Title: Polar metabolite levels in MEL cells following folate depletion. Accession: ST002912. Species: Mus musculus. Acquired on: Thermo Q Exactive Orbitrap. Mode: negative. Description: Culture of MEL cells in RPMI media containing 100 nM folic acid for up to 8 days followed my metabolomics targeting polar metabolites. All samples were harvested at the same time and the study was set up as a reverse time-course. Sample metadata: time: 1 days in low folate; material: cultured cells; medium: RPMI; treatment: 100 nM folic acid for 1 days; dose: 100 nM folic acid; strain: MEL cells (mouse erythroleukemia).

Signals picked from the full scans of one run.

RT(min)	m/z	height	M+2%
8.08	161.046	1.1e5	-
8.08	94.978	5.5e4	-
8.08	205.160	5.5e4	-
8.08	279.234	5.2e4	-
8.08	233.155	5.1e4	-
8.08	87.020	5.0e4	-
8.08	125.036	4.9e4	-
8.08	80.012	4.7e4	-
8.08	211.098	4.5e4	-
8.08	360.073	4.5e4	-
8.08	517.213	4.4e4	-
8.08	207.014	4.4e4	-
8.08	381.091	4.3e4	-
8.08	157.051	4.1e4	-
8.08	184.968	3.9e4	-
8.08	369.100	3.8e4	-
8.08	164.057	3.7e4	-
8.12	399.101	9.3e4	-
8.12	172.971	9.1e4	-
8.12	188.940	7.1e4	-
8.12	367.053	6.5e4	-
8.12	168.955	3.8e4	-
8.12	296.027	3.5e4	-
8.12	231.013	3.2e4	-
8.12	242.221	3.1e4	-
8.12	154.960	2.9e4	-
8.16	384.052	4.7e5	-
8.16	198.955	1.0e5	-
8.16	191.029	8.5e4	-
8.16	138.942	7.1e4	-
8.16	387.020	6.9e4	-
8.16	151.997	6.0e4	-
8.16	94.984	5.7e4	-
8.16	175.062	4.9e4	-
8.16	131.018	4.8e4	-
8.16	138.988	3.3e4	-
8.16	127.015	3.2e4	-
8.16	199.062	3.1e4	-
8.16	182.932	3.1e4	-
8.16	389.987	3.1e4	-
8.16	254.221	3.0e4	-
8.20	95.980	4.4e5	-
8.20	116.960	3.3e5	-
8.20	72.993	2.6e5	-
8.20	382.064	1.5e5	-
8.20	160.950	1.2e5	-
8.20	171.078	1.2e5	-
8.20	173.082	6.0e4	-
8.20	118.023	5.9e4	-
8.20	322.051	5.3e4	-
8.20	250.949	5.1e4	-
8.20	162.013	4.5e4	-
8.20	154.015	4.3e4	-
8.20	88.012	4.1e4	-
8.20	249.150	3.8e4	-
8.20	112.936	3.5e4	-
8.20	216.016	3.2e4	-
8.20	659.117	3.2e4	-
8.24	256.992	1.0e5	-
8.24	149.034	7.3e4	-
8.24	113.000	5.3e4	-
8.24	155.072	4.5e4	-
8.24	216.063	4.5e4	-
8.24	419.070	3.6e4	-
8.24	146.046	3.4e4	-
8.24	189.077	3.1e4	-
8.28	111.020	4.3e5	-
8.28	232.925	3.5e5	-
8.28	164.039	1.9e5	-
8.28	154.948	1.5e5	-
8.28	156.944	1.4e5	-
8.28	173.958	1.1e5	-
8.28	129.025	9.3e4	-
8.28	398.059	9.1e4	-
8.28	170.053	8.6e4	-
8.28	402.062	8.5e4	-
8.28	243.063	7.8e4	-
8.28	405.031	6.4e4	-
8.28	174.955	6.2e4	-
8.28	250.987	5.9e4	-
8.28	143.035	5.8e4	-
8.28	369.009	5.5e4	-
8.28	121.041	4.9e4	-
8.28	134.047	4.8e4	-
8.28	190.932	2.9e4	-
8.31	218.031	4.3e5	-
8.31	304.116	3.9e5	-
8.31	133.015	3.2e5	-
8.31	243.028	3.2e5	-
8.31	286.105	1.9e5	-
8.31	325.042	1.0e5	-
8.31	380.049	8.3e4	-
8.31	164.981	8.1e4	-
8.31	399.043	8.0e4	-
8.31	168.082	5.2e4	-
8.31	191.009	4.8e4	-
8.31	407.064	3.8e4	-
8.31	267.234	3.4e4	-
8.35	172.002	3.0e5	-
8.35	378.099	2.9e5	-
8.35	188.546	1.7e5	-
8.35	337.042	1.1e5	-
8.35	100.988	6.0e4	-
8.35	244.999	5.7e4	-
8.35	132.031	4.6e4	-
8.35	191.108	3.2e4	-
8.39	96.970	4.8e5	-
8.39	305.046	4.2e5	-
8.39	403.030	3.6e5	-
8.39	96.978	2.8e5	-
8.39	202.073	1.9e5	-
8.39	379.017	1.8e5	-
8.39	408.061	1.7e5	-
8.39	342.078	1.7e5	-
8.39	205.000	1.7e5	-
8.39	245.115	1.0e5	-
8.39	283.000	7.3e4	-
8.39	78.959	7.1e4	-
8.39	207.015	5.3e4	-
8.39	163.062	5.1e4	-
8.39	158.010	3.6e4	-
8.43	435.056	4.7e5	-
8.43	355.053	4.3e5	-
8.43	98.967	4.2e5	-
8.43	116.983	4.0e5	-
8.43	285.537	3.1e5	-
8.43	363.039	3.0e5	-
8.43	409.045	2.8e5	-
8.43	491.095	2.1e5	-
8.43	195.052	2.0e5	-
8.43	370.091	1.5e5	-
8.43	181.072	1.5e5	-
8.43	664.121	1.3e5	-
8.43	401.014	1.1e5	-
8.43	406.045	1.1e5	-
8.43	349.018	1.1e5	-
8.43	134.048	8.4e4	-
8.43	331.556	8.1e4	-
8.43	381.050	7.9e4	-
8.43	130.051	7.2e4	-
8.43	232.984	7.1e4	-
8.43	388.102	5.8e4	-
8.47	357.069	5.4e5	-
8.47	308.068	5.3e5	-
8.47	103.004	4.5e5	-
8.47	350.055	2.4e5	-
8.47	352.058	2.0e5	-
8.47	128.983	2.0e5	-
8.47	337.059	2.0e5	-
8.47	157.012	2.0e5	-
8.47	125.900	1.8e5	-
8.47	382.036	1.3e5	-
8.47	362.043	9.1e4	-
8.47	513.077	7.1e4	-
8.47	127.976	6.6e4	-
8.47	113.036	4.9e4	-
8.51	136.864	4.8e5	-
8.51	252.056	3.3e5	-
8.51	192.989	2.6e5	-
8.51	352.071	2.5e5	-
8.51	306.052	2.1e5	-
8.51	303.003	2.1e5	-
8.51	269.015	1.7e5	-
8.51	170.994	1.2e5	-
8.51	88.041	9.4e4	-
8.51	326.074	9.3e4	-
8.54	166.976	4.7e5	-
8.54	199.806	3.8e5	-
8.54	334.060	2.3e5	-
8.54	317.033	1.8e5	-
8.54	424.078	1.5e5	-
8.54	74.962	1.3e5	-
8.54	108.938	1.2e5	-
8.54	224.982	1.0e5	-
8.54	138.861	9.4e4	-
8.54	134.978	9.3e4	-
8.54	210.991	8.8e4	-
8.58	195.811	5.5e5	-
8.58	169.834	1.9e5	-
8.58	167.837	1.6e5	-
8.58	171.832	1.2e5	-
8.58	156.031	1.2e5	-
8.58	118.952	9.9e4	-
8.62	330.920	4.8e5	37
8.62	170.834	4.0e5	-
8.62	239.004	3.8e5	-
8.62	227.012	2.8e5	-
8.62	226.883	2.8e5	-
8.62	245.126	2.3e5	-
8.62	408.061	2.3e5	-
8.62	348.088	1.6e5	-
8.62	150.887	1.5e5	-
8.62	268.802	1.3e5	-
8.62	329.924	1.2e5	-
8.62	98.025	1.1e5	-
8.62	390.983	1.0e5	-
8.62	204.016	9.7e4	-
8.66	198.955	3.7e5	-
8.66	229.003	3.4e5	-
8.66	372.972	3.3e5	-
8.66	293.998	2.2e5	-
8.66	128.901	2.2e5	-
8.66	168.837	2.0e5	-
8.66	248.055	1.9e5	-
8.66	152.884	1.7e5	-
8.66	217.017	1.6e5	-
8.66	132.887	1.5e5	-
8.66	154.999	1.0e5	-
8.66	228.879	9.3e4	-
8.70	96.922	3.0e5	-
8.70	130.890	3.0e5	-
8.70	252.942	2.8e5	-
8.70	126.904	2.7e5	-
8.70	358.127	2.6e5	-
8.70	128.892	2.4e5	-
8.70	148.864	2.4e5	-
8.70	146.046	2.2e5	-
8.70	145.003	1.8e5	-
8.70	254.939	1.4e5	-
8.73	319.008	5.3e5	-
8.73	290.089	4.4e5	-
8.73	70.946	4.2e5	-
8.73	145.021	3.8e5	-
8.73	283.031	3.4e5	-
8.73	182.989	3.4e5	-
8.73	164.012	2.4e5	-
8.73	110.899	2.2e5	-
8.73	288.910	2.2e5	-
8.73	232.925	1.3e5	-
8.77	216.994	4.7e5	-
8.77	286.913	4.6e5	-
8.77	209.935	2.3e5	-
8.77	158.083	2.1e5	-
8.77	321.005	1.6e5	-
8.77	127.015	1.4e5	-
8.77	162.843	1.4e5	-
8.77	198.984	1.3e5	-
8.77	230.004	1.2e5	-
8.77	88.012	8.4e4	-
8.81	246.058	4.5e5	-
8.81	242.008	4.3e5	-
8.81	130.958	4.0e5	-
8.81	196.986	3.7e5	-
8.81	142.051	2.8e5	-
8.81	212.003	2.5e5	-
8.81	164.840	2.0e5	-
8.81	130.999	2.0e5	-
8.81	160.026	1.5e5	-
8.81	183.007	1.4e5	-
8.81	329.154	1.4e5	-
8.81	426.072	9.6e4	-
8.85	223.998	5.3e5	-
8.85	70.946	5.2e5	-
8.85	168.013	4.5e5	-
8.85	116.036	4.2e5	-
8.85	103.999	4.2e5	-
8.85	108.902	3.8e5	-
8.85	129.039	3.5e5	-
8.85	207.015	3.0e5	-
8.85	74.940	2.9e5	-
8.85	124.988	2.6e5	-
8.85	208.003	2.6e5	-
8.85	166.015	2.6e5	-
8.85	253.057	2.5e5	-
8.85	347.076	2.5e5	-
8.85	188.021	2.5e5	-
8.85	237.125	2.3e5	-
8.85	225.995	2.2e5	-
8.85	152.872	1.9e5	-
8.85	131.024	1.8e5	-
8.85	407.991	1.5e5	-
8.85	152.036	1.4e5	-
8.85	159.067	1.3e5	-
8.85	154.999	1.3e5	-
8.85	229.086	1.1e5	-
8.85	228.877	9.7e4	-
8.89	352.029	5.4e5	-
8.89	247.005	5.1e5	-
8.89	83.014	4.9e5	-
8.89	168.025	4.8e5	-
8.89	201.052	4.1e5	-
8.89	228.982	4.1e5	-
8.89	152.996	3.3e5	-
8.89	162.840	2.9e5	-
8.89	172.026	2.6e5	-
8.89	162.071	2.5e5	-
8.89	607.136	2.3e5	-
8.89	113.000	2.1e5	-
8.89	96.973	2.1e5	-
8.89	127.004	2.0e5	-
8.89	145.051	2.0e5	-
8.89	152.989	1.9e5	-
8.89	366.006	1.9e5	-
8.89	344.077	1.7e5	-
8.89	154.015	1.7e5	-
8.89	122.025	1.7e5	-
8.89	144.067	1.4e5	-
8.89	229.109	1.3e5	-
8.89	208.047	1.2e5	-
8.89	132.030	1.0e5	-
8.89	82.954	1.0e5	-
8.89	96.938	8.5e4	-
8.89	96.996	7.9e4	-
8.92	75.009	4.5e5	-
8.92	367.107	4.1e5	-
8.92	200.021	4.0e5	-
8.92	134.895	3.6e5	-
8.92	127.999	3.2e5	-
8.92	160.842	3.0e5	-
8.92	331.556	2.2e5	-
8.92	327.058	1.9e5	-
8.92	335.044	1.2e5	-
8.92	138.020	1.2e5	-
8.92	213.017	1.0e5	-
8.92	366.111	1.0e5	-
8.96	254.698	4.2e5	-
8.96	448.124	4.0e5	-
8.96	766.115	3.8e5	-
8.96	199.806	3.6e5	-
8.96	228.966	2.9e5	-
8.96	125.001	2.2e5	-
8.96	108.938	1.8e5	-
8.96	249.110	1.7e5	-
8.96	331.073	1.4e5	-
8.96	323.080	1.3e5	-
8.96	230.020	1.2e5	-
8.96	281.249	1.1e5	-
8.96	511.103	5.1e4	-
8.98	513.200	9.4e4	-
9.00	226.049	4.9e5	-
9.00	428.111	4.6e5	-
9.00	316.118	4.1e5	-
9.00	192.989	3.6e5	-
9.00	110.025	3.1e5	-
9.00	328.118	2.6e5	-
9.00	430.114	2.6e5	-
9.00	386.124	1.8e5	-
9.00	188.010	1.7e5	-
9.00	211.084	1.6e5	-
9.00	484.101	1.4e5	-
9.00	74.962	1.3e5	-
9.00	241.073	1.1e5	-
9.00	169.099	9.8e4	-
9.00	156.067	8.6e4	-
9.00	156.031	8.4e4	-
9.00	74.025	7.7e4	-
9.00	216.032	5.8e4	-
9.00	86.025	5.5e4	-
9.04	254.016	3.9e5	-
9.04	353.091	3.0e5	-
9.04	310.115	2.7e5	-
9.04	357.069	2.6e5	-
9.04	436.160	2.4e5	-
9.04	396.097	1.7e5	-
9.04	292.032	1.6e5	-
9.04	170.044	1.5e5	-
9.04	171.067	1.3e5	-
9.04	355.053	1.3e5	-
9.04	294.180	1.1e5	-
9.04	383.102	8.7e4	-
9.04	351.022	7.9e4	-
9.04	272.945	6.6e4	-
9.04	387.080	6.4e4	-
9.04	395.065	5.6e4	-
9.04	506.083	3.2e4	-
9.07	92.048	2.9e5	-
9.07	337.043	2.5e5	-
9.07	116.960	2.1e5	-
9.07	144.031	1.3e5	-
9.07	98.025	1.2e5	-
9.07	378.087	1.1e5	-
9.07	208.935	1.1e5	-
9.07	215.115	1.0e5	-
9.07	171.103	8.5e4	-
9.07	226.907	7.3e4	-
9.07	162.041	6.5e4	-
9.07	371.048	5.3e4	-
9.07	117.056	4.5e4	-
9.11	378.074	3.1e5	-
9.11	365.055	2.4e5	-
9.11	311.170	2.4e5	-
9.11	243.028	2.1e5	-
9.11	100.004	1.5e5	-
9.11	156.968	1.3e5	-
9.11	319.008	8.1e4	-
9.11	319.032	6.5e4	-
9.11	156.944	6.2e4	-
9.11	86.033	6.0e4	-
9.11	152.036	4.9e4	-
9.15	84.009	4.7e5	-
9.15	166.055	4.5e5	-
9.15	397.081	4.3e5	-
9.15	321.048	4.3e5	-
9.15	346.562	3.2e5	-
9.15	374.115	2.8e5	-
9.15	131.035	2.7e5	-
9.15	318.078	2.3e5	-
9.15	157.124	2.2e5	-
9.15	380.049	2.1e5	-
9.15	398.059	1.7e5	-
